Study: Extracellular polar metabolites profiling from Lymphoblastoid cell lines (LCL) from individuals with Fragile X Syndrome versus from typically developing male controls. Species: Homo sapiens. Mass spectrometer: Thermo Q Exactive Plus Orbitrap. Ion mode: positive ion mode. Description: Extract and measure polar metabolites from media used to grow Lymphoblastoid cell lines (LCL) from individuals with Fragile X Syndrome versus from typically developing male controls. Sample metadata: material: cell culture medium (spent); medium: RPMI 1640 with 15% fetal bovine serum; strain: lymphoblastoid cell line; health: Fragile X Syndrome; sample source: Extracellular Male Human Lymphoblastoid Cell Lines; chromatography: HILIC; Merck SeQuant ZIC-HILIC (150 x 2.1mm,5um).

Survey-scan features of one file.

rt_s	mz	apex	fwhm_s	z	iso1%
130	643.225	1.2e6	13	1	36
130	114.037	6.2e5	4	-	-
130	228.196	6.1e5	12	1	14
133	88.076	4.6e6	7	-	-
134	380.163	3.6e7	7	1	19
134	160.043	2.1e7	7	1	6
134	335.105	1.2e7	7	1	17
134	176.070	1.1e7	7	1	10
134	524.370	2.5e6	10	1	28
134	357.087	2.4e6	7	1	19
134	114.037	2.2e6	6	1	6
134	104.107	1.2e6	9	-	-
134	669.203	7.0e5	9	1	44
134	522.355	6.5e5	10	1	27
134	494.141	4.1e5	9	1	31
136	258.279	1.3e6	10	1	18
136	307.111	6.7e5	14	1	23
137	290.268	9.6e6	9	1	19
137	496.339	3.0e6	10	1	28
137	171.149	2.2e6	51	-	-
139	309.126	1.2e8	7	1	17
139	174.058	1.3e6	7	1	8
139	72.081	9.1e5	10	-	-
139	272.258	8.0e5	9	1	19
140	74.097	5.0e6	24	-	-
140	88.076	4.5e6	6	-	-
140	104.107	2.2e6	46	-	-
140	331.108	2.1e6	7	1	17
140	128.053	1.0e6	7	-	-
140	273.091	1.0e6	13	1	19
140	230.248	9.3e5	9	1	16
142	226.180	1.7e6	7	1	14
142	86.097	8.0e5	61	1	8
142	244.190	7.9e5	7	1	15
142	263.121	6.8e5	14	1	19
142	432.280	5.2e5	7	1	15
142	267.180	4.3e5	7	-	-
144	156.138	8.3e5	9	1	10
144	388.253	6.9e5	7	1	15
144	223.154	5.0e5	7	-	-
146	344.227	7.2e5	7	-	-
146	253.164	4.5e5	6	-	-
147	184.060	3.6e6	6	1	8
147	281.095	2.8e6	6	1	13
147	283.175	5.6e5	7	-	-
147	166.050	5.6e5	6	-	-
147	300.201	4.6e5	6	-	-
149	180.102	1.2e7	7	1	11
149	573.237	1.1e7	6	1	32
149	528.179	8.8e6	6	1	30
149	353.116	5.3e6	6	1	15
149	240.123	2.1e6	6	1	13
149	550.161	1.9e6	6	1	29
149	302.196	1.8e6	6	1	13
149	239.148	1.6e6	6	1	13
149	374.170	1.1e6	7	1	18
149	454.109	7.1e5	4	-	-
149	239.139	6.6e5	7	1	11
149	204.113	6.4e5	7	1	12
149	510.169	6.1e5	6	-	-
149	91.055	5.9e5	10	-	-
149	116.071	5.8e5	7	-	-
149	209.138	5.6e5	6	-	-
149	202.086	5.4e5	6	-	-
149	352.132	4.7e5	6	-	-
149	274.107	4.6e5	6	-	-
149	279.091	4.1e5	9	-	-
153	171.113	1.6e6	112	-	-
155	195.123	1.1e6	17	1	9
156	178.122	2.3e6	62	-	-
157	87.092	5.5e5	147	-	-
159	160.076	1.8e6	6	-	-
159	128.954	6.5e5	41	-	-
160	267.145	6.6e5	22	1	12
160	194.081	4.2e5	32	1	7
163	74.097	5.5e6	63	-	-
163	160.076	1.9e6	7	1	11
166	88.076	5.0e6	7	-	-
166	171.149	2.2e6	9	-	-
166	83.061	4.5e5	272	-	-
169	111.092	3.0e6	29	-	-
169	138.066	5.0e5	13	1	8
171	332.331	4.3e5	34	1	28
175	100.076	6.1e5	19	1	6
175	151.096	4.9e5	19	1	8
182	304.299	7.3e5	23	1	23
188	171.149	2.3e6	26	-	-
190	202.180	1.1e6	22	1	12
192	190.050	6.2e5	22	1	13
194	167.093	1.4e6	7	-	-
195	355.063	2.4e6	15	1	22
197	123.055	3.6e7	13	1	0
200	178.122	4.4e6	45	1	12
201	124.059	2.3e6	15	-	-
203	167.093	4.5e6	9	1	7
203	171.149	2.2e6	7	-	-
207	111.092	2.9e6	47	-	-
208	74.097	5.0e6	7	-	-
208	97.076	9.8e5	192	-	-
211	246.170	1.4e6	29	1	13
211	157.170	5.6e5	31	1	11
214	170.081	1.7e6	4	-	-
217	72.081	1.2e6	81	-	-
217	137.046	7.1e5	7	-	-
219	139.123	9.6e5	140	-	-
219	86.097	5.6e5	33	-	-
220	171.084	1.5e6	6	-	-
221	171.149	2.4e6	49	-	-
221	134.060	1.1e6	6	-	-
221	121.040	4.2e5	19	-	-
224	170.081	6.1e7	7	-	-
224	168.065	1.3e6	6	-	-
226	72.081	1.2e6	6	-	-
227	74.097	5.5e6	26	-	-
227	170.074	5.4e5	13	-	-
229	111.092	2.7e6	7	-	-
230	170.081	7.5e7	7	1	9
230	152.070	1.3e7	14	1	8
230	134.060	2.3e6	12	1	9
232	124.076	4.8e5	16	1	8
232	271.074	4.4e5	20	1	12
233	88.076	5.5e6	29	-	-
236	150.055	6.4e6	14	1	8
236	168.065	5.2e6	14	1	8
236	72.081	1.3e6	9	-	-
236	283.103	4.4e5	25	1	15
242	151.061	1.9e6	17	1	7
242	150.112	1.0e6	22	1	7
243	88.076	5.6e6	9	-	-
243	111.092	3.1e6	12	-	-
245	312.130	4.8e5	20	1	12
248	232.154	5.3e6	25	1	12
252	111.092	2.8e6	9	-	-
252	72.081	1.5e6	23	-	-
252	70.066	4.2e5	119	-	-
253	687.214	1.1e6	92	1	37
255	335.105	1.1e7	29	1	18
255	137.046	3.6e6	16	1	6
255	251.077	2.2e6	14	1	12
258	159.092	1.8e6	32	1	10
258	291.116	7.3e5	29	1	19
259	88.076	5.7e6	17	-	-
259	111.092	3.2e6	9	-	-
259	100.076	5.0e5	29	-	-
262	92.037	4.8e5	409	-	-
263	222.116	1.9e6	92	1	11
263	72.081	1.2e6	13	-	-
265	112.051	1.8e6	14	1	5
266	114.066	1.1e6	4	-	-
268	70.066	4.4e5	13	1	12
269	220.118	2.8e7	21	1	10
269	375.098	3.3e6	24	1	19
269	138.066	1.0e6	9	-	-
269	242.100	6.4e5	19	-	-
269	184.097	6.0e5	23	-	-
269	391.072	4.5e5	23	1	19
271	353.116	4.5e7	30	1	17
271	160.043	2.7e6	27	1	7
271	202.107	1.7e6	27	-	-
271	410.120	9.4e5	21	1	23
271	126.066	4.2e5	26	-	-
272	114.037	5.1e5	27	-	-
273	245.095	2.5e6	19	1	10
273	96.081	1.4e6	43	-	-
273	331.108	5.8e5	26	1	16
273	227.085	4.7e5	20	-	-
275	309.126	1.0e7	29	1	16
275	290.123	8.3e5	17	1	15
276	138.066	1.5e6	19	1	6
276	115.087	1.4e6	6	1	8
276	152.057	5.9e5	14	-	-
276	110.071	4.2e5	250	-	-
278	114.066	1.6e8	6	1	4
278	198.087	3.5e7	23	1	9
278	74.097	6.2e6	20	-	-
278	86.060	1.9e6	7	-	-
278	115.063	1.7e6	6	-	-
278	263.121	1.7e6	37	1	16
278	257.128	7.9e5	47	-	-
279	180.077	1.7e6	23	1	10
279	87.092	6.5e5	78	-	-
279	231.149	4.9e5	36	-	-
281	466.175	2.1e6	14	1	24
281	120.081	1.2e6	6	-	-
281	70.066	5.5e5	6	1	11
282	166.072	1.9e6	9	1	9
282	114.062	1.4e6	11	-	-
282	114.061	5.7e5	19	-	-
282	114.058	4.3e5	17	-	-
285	114.066	2.6e8	13	1	0
285	307.111	1.1e6	47	-	-
285	422.185	4.7e5	17	1	27
286	115.070	1.2e7	13	1	2
286	227.125	7.1e6	14	1	9
286	113.108	5.3e6	9	-	-
286	171.076	5.0e6	20	1	9
286	215.139	4.2e5	17	1	19
288	218.138	9.4e6	19	1	11
288	86.060	4.8e6	10	-	-
288	115.063	3.0e6	14	1	5
288	114.062	1.7e6	17	-	-
288	96.081	1.6e6	10	-	-
288	114.070	1.5e6	16	1	17
288	114.072	6.1e5	17	-	-
291	114.054	4.1e5	16	-	-
292	86.060	5.5e6	13	1	5
292	136.048	1.8e6	19	-	-
292	73.077	1.2e6	19	-	-
293	74.097	6.0e6	6	-	-
293	121.084	2.2e6	7	-	-
293	103.054	1.6e6	7	-	-
293	146.081	1.5e6	23	1	7
295	120.081	2.5e7	14	1	8
296	166.086	2.5e7	14	1	10
296	113.108	6.2e6	54	-	-
296	111.092	4.1e6	21	-	-
296	241.154	8.4e5	20	1	13
296	114.091	7.2e5	39	1	9
296	95.061	6.9e5	29	1	11
296	298.114	5.7e5	16	1	15
296	144.081	5.1e5	14	-	-
298	158.117	2.4e7	16	1	9
298	88.076	6.5e6	43	-	-
298	74.097	6.3e6	6	-	-
298	96.081	1.6e6	13	-	-
298	103.054	1.6e6	9	1	12
298	118.065	7.8e5	16	-	-
298	83.061	4.4e5	54	-	-
298	149.060	4.1e5	14	-	-
299	255.097	2.1e6	23	1	14
299	72.081	1.6e6	41	-	-
299	234.077	1.2e6	11	1	8
299	210.050	4.7e5	16	1	11
301	171.149	2.3e6	62	-	-
302	141.066	4.9e6	23	1	7
302	229.154	1.8e6	21	1	13
306	128.954	4.5e5	14	-	-
309	98.072	9.3e5	105	1	5
309	73.077	8.3e5	24	-	-
311	111.092	3.7e6	23	-	-
311	96.081	1.8e6	19	-	-
311	137.046	1.1e6	14	-	-
312	228.098	6.4e5	19	1	12
313	112.051	1.5e7	17	1	5
313	115.123	2.0e6	189	-	-
313	455.188	1.8e6	14	1	23
315	132.102	8.5e6	6	-	-
315	86.097	4.3e6	6	-	-
316	74.097	6.2e6	30	-	-
316	178.086	5.5e5	26	-	-
318	250.079	5.2e5	24	1	12
321	144.102	7.4e6	7	1	1
323	148.097	4.6e5	16	1	8
325	144.102	9.6e6	9	1	8
325	111.092	3.0e6	10	-	-
325	171.113	2.2e6	184	-	-
325	126.066	7.7e5	19	1	9
325	209.092	4.5e5	16	-	-
326	72.081	1.6e6	11	-	-
328	270.074	4.7e5	17	1	12
329	132.102	6.5e7	11	1	7
329	86.097	3.5e7	17	1	0
329	335.105	6.8e6	17	1	17
329	687.214	1.4e6	20	1	40
329	76.076	9.3e5	6	-	-
329	158.081	8.5e5	14	1	8
329	319.116	4.0e5	14	1	11
333	245.149	4.8e5	19	1	13
336	88.076	6.9e6	31	-	-
336	130.159	6.1e6	7	-	-
336	130.086	4.1e6	7	-	-
336	241.079	5.7e5	16	-	-
336	219.097	5.4e5	18	1	10
338	76.076	3.2e6	14	-	-
338	106.086	5.0e5	6	-	-
339	202.118	8.9e5	18	1	9
339	137.046	8.9e5	10	-	-
341	74.097	5.2e6	14	-	-
341	130.050	4.2e6	9	-	-
342	204.123	1.7e7	16	1	9
342	84.045	1.1e6	17	-	-
342	132.106	7.6e5	11	-	-
343	86.097	7.7e7	6	1	7
343	130.159	7.1e6	65	-	-
343	130.086	6.1e6	13	1	7
343	140.068	5.9e6	17	1	5
343	111.092	3.2e6	8	-	-
343	84.081	1.5e6	16	1	8
343	106.087	9.8e5	11	-	-
343	193.155	7.9e5	10	1	8
343	132.097	7.9e5	13	1	13
343	73.077	6.7e5	24	-	-
343	141.066	5.3e5	20	-	-
343	160.097	4.5e5	16	-	-
345	133.105	7.5e6	16	1	2
345	118.082	1.9e6	8	-	-
345	137.046	1.2e6	8	1	10
345	291.070	1.0e6	17	1	14
345	174.014	9.2e5	24	-	-
346	132.102	1.1e8	14	1	0
346	86.097	8.6e7	10	1	6
346	119.090	1.6e7	4	-	-
346	104.053	1.3e6	6	-	-
346	118.093	5.7e5	18	-	-
348	141.138	6.2e5	106	-	-
348	118.096	5.8e5	16	-	-
348	173.128	5.3e5	16	-	-
348	80.050	4.8e5	20	-	-
349	235.165	2.6e6	13	1	11
349	118.076	4.6e5	11	-	-
350	257.147	5.8e6	16	1	10
350	118.082	3.6e6	8	-	-
350	156.042	2.2e6	23	1	7
350	118.080	9.9e5	11	-	-
350	118.127	5.3e5	13	-	-
352	72.081	1.8e6	17	-	-
352	102.055	5.8e5	14	-	-
352	146.060	4.1e5	20	-	-
353	118.086	4.8e8	16	1	6
353	150.058	2.0e7	13	1	6
353	133.032	8.4e6	14	1	5
353	104.053	3.1e6	11	1	6
353	119.083	1.8e6	14	1	7
353	70.066	5.3e5	60	-	-
355	205.097	4.4e6	16	1	13
355	319.295	1.0e6	17	1	12
355	156.991	8.6e5	164	-	-
355	273.121	5.0e5	18	-	-
356	188.070	8.0e6	16	1	13
356	74.097	6.8e6	18	-	-
356	234.077	1.9e6	33	1	9
356	96.081	1.7e6	35	-	-
356	250.051	6.0e5	34	1	15
360	111.092	3.3e6	9	-	-
360	174.124	2.3e6	16	1	8
360	126.066	4.1e5	17	-	-
362	74.097	8.0e6	19	-	-
362	171.149	2.4e6	58	-	-
362	196.097	5.3e5	17	-	-
365	139.050	8.4e5	16	1	7
366	88.076	6.4e6	7	-	-
366	208.118	4.3e5	22	1	11
368	129.066	6.3e5	13	-	-
369	138.055	1.2e6	16	1	8
369	112.051	9.5e5	7	1	6
370	228.098	1.4e6	16	1	9
370	204.087	4.2e5	22	-	-
372	128.954	5.2e5	40	-	-
376	132.102	6.7e6	9	-	-
376	111.092	3.7e6	42	-	-
376	171.149	2.2e6	9	-	-
376	114.092	1.1e6	52	1	7
376	119.090	1.0e6	14	-	-
376	98.072	7.2e5	46	-	-
376	73.077	6.7e5	32	-	-
376	100.112	5.6e5	43	-	-
378	282.119	1.4e6	16	1	14
378	170.117	5.4e5	14	1	12
379	182.048	6.2e5	16	-	-
381	204.134	8.5e6	16	1	8
381	104.071	6.2e6	6	-	-
382	74.097	8.4e6	12	-	-
383	72.081	3.6e6	32	-	-
383	158.986	5.2e5	90	-	-
385	148.097	1.8e6	16	1	8
386	104.071	8.7e6	9	1	5
386	156.991	1.2e6	78	-	-
386	100.112	5.9e5	27	-	-
388	115.123	2.8e6	57	-	-
388	96.081	2.0e6	33	-	-
389	72.081	8.2e6	6	-	-
389	171.113	1.9e6	23	-	-
389	257.074	4.2e5	13	-	-
391	194.102	2.2e6	14	1	8
391	176.092	9.3e5	16	1	8
392	72.081	1.1e7	4	1	5
392	129.102	1.9e6	10	1	6
392	130.086	8.8e5	32	-	-
392	244.079	5.7e5	36	1	10
394	72.081	1.1e7	10	1	5
394	119.090	1.2e6	13	-	-
394	168.069	5.3e5	39	-	-
395	90.092	1.0e6	12	-	-
395	117.074	8.7e5	4	-	-
398	88.076	6.9e6	14	-	-
398	70.066	4.8e6	4	-	-
399	113.108	1.1e7	62	1	6
399	72.081	1.1e7	10	-	-
399	139.123	1.2e6	387	-	-
401	74.097	8.7e6	33	-	-
401	90.092	1.5e6	13	-	-
401	87.092	8.6e5	121	-	-
404	116.066	1.9e6	7	-	-
406	130.159	4.5e6	7	-	-
406	138.052	9.1e5	16	-	-
406	86.097	8.9e5	42	-	-
406	116.060	6.5e5	13	-	-
406	156.102	6.2e5	14	-	-
409	116.071	5.3e8	16	1	0
409	70.066	4.0e7	10	1	0
